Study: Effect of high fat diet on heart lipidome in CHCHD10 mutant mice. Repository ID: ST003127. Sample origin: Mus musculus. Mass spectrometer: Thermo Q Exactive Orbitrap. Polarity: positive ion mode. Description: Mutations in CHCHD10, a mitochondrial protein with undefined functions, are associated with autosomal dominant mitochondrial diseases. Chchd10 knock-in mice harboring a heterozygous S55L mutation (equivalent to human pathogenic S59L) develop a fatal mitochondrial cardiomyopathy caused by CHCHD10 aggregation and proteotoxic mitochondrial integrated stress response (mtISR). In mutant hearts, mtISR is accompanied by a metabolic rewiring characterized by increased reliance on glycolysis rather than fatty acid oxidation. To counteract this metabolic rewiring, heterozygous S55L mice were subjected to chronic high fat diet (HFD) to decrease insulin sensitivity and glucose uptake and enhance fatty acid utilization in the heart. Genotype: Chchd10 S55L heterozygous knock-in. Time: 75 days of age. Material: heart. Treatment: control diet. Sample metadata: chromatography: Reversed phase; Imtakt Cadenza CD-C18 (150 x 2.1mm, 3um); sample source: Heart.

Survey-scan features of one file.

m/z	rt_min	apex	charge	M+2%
659.2480	6.17	7.3e5	-	-
454.2914	6.17	6.9e5	-	-
627.4071	6.17	6.6e5	-	-
702.5345	6.17	2.3e5	-	-
651.4438	6.19	7.0e5	-	-
596.2623	6.19	3.8e5	-	-
594.3746	6.21	9.0e5	-	-
530.3221	6.21	8.5e5	-	-
459.2455	6.21	2.9e5	-	-
600.4663	6.23	6.5e5	-	-
414.3567	6.23	6.0e5	-	-
674.4370	6.23	5.7e5	-	-
1062.6840	6.23	3.5e5	-	-
1046.7102	6.25	3.5e6	1	19
511.3865	6.27	9.7e5	-	-
550.3495	6.27	6.7e5	-	-
1023.7224	6.27	5.5e5	-	-
684.5033	6.27	4.2e5	-	-
1079.7699	6.29	3.7e6	1	23
1072.7258	6.29	3.4e6	1	21
1056.7813	6.29	1.3e6	-	-
527.3854	6.29	1.2e6	-	-
566.3469	6.29	8.2e5	-	-
619.3658	6.29	7.7e5	-	-
636.3566	6.29	6.6e5	1	-
1008.6960	6.29	6.5e5	-	-
620.3702	6.29	6.0e5	-	-
613.3504	6.29	5.3e5	-	-
347.3353	6.29	4.6e5	-	-
595.3782	6.29	2.2e5	-	-
548.3697	6.31	4.3e6	1	60
1043.6998	6.31	1.8e6	1	-
525.3639	6.31	1.6e6	-	-
346.3321	6.31	9.4e5	-	-
1065.6816	6.31	8.2e5	-	-
1049.7352	6.31	7.4e5	-	-
486.3444	6.31	6.1e5	-	-
512.3886	6.31	5.6e5	-	-
339.2883	6.31	5.5e5	-	-
614.4820	6.31	3.8e5	-	-
286.3096	6.33	1.4e6	1	-
556.4401	6.33	9.9e5	1	-
1030.6800	6.33	3.3e5	-	-
677.4596	6.33	2.9e5	-	-
1004.6637	6.35	8.7e5	1	-
982.6815	6.35	7.3e5	1	-
487.3217	6.35	5.3e5	-	-
997.6223	6.35	5.1e5	1	-
629.3157	6.35	4.4e5	-	-
297.0816	6.35	2.3e5	-	-
436.2811	6.37	7.8e5	1	-
463.1297	6.37	6.6e5	-	-
313.2728	6.37	6.5e5	1	-
526.4303	6.37	5.3e5	-	-
975.6396	6.37	5.2e5	-	-
621.3311	6.37	3.6e5	-	-
445.1192	6.37	3.0e5	-	-
606.3063	6.37	2.9e5	-	-
476.2737	6.39	4.6e6	1	-
907.5761	6.39	7.9e5	1	-
492.2477	6.39	5.9e5	-	-
414.3566	6.39	4.6e5	1	-
929.5583	6.39	4.6e5	-	-
558.3168	6.39	2.9e5	-	-
371.1002	6.39	2.8e5	-	-
480.1566	6.39	2.6e5	-	-
496.3979	6.41	1.2e6	1	-
498.2556	6.41	1.1e6	-	-
512.4147	6.41	5.8e5	1	-
514.2301	6.41	2.9e5	-	-
686.5033	6.43	3.5e5	1	-
372.2890	6.43	2.2e5	-	-
638.4379	6.44	2.4e5	-	-
415.3879	6.44	2.3e5	-	-
564.3648	6.46	3.2e6	1	7
666.4321	6.46	1.1e6	1	8
392.3122	6.46	9.3e5	1	-
940.6354	6.46	6.5e5	1	18
408.2862	6.46	5.9e5	1	-
962.6171	6.46	3.5e5	1	-
586.3466	6.46	2.8e5	1	-
540.3656	6.48	2.2e6	1	7
531.3150	6.48	1.9e6	1	3
560.3311	6.48	5.7e5	1	-
562.3472	6.48	5.7e5	1	-
547.2893	6.48	4.1e5	-	-
478.3880	6.48	4.0e5	1	-
1039.6402	6.48	3.3e5	1	-
688.4135	6.48	3.3e5	1	-
622.4060	6.48	3.1e5	1	-
576.3037	6.48	2.6e5	1	-
354.3358	6.48	2.3e5	-	-
599.3021	6.48	2.3e5	-	-
546.3560	6.48	2.2e5	-	-
1033.6293	6.48	2.2e5	-	-
486.3451	6.50	4.1e6	-	-
973.6949	6.50	3.8e6	1	19
995.6769	6.50	1.9e6	1	16
469.3407	6.50	1.1e6	1	4
346.3324	6.50	9.7e5	1	-
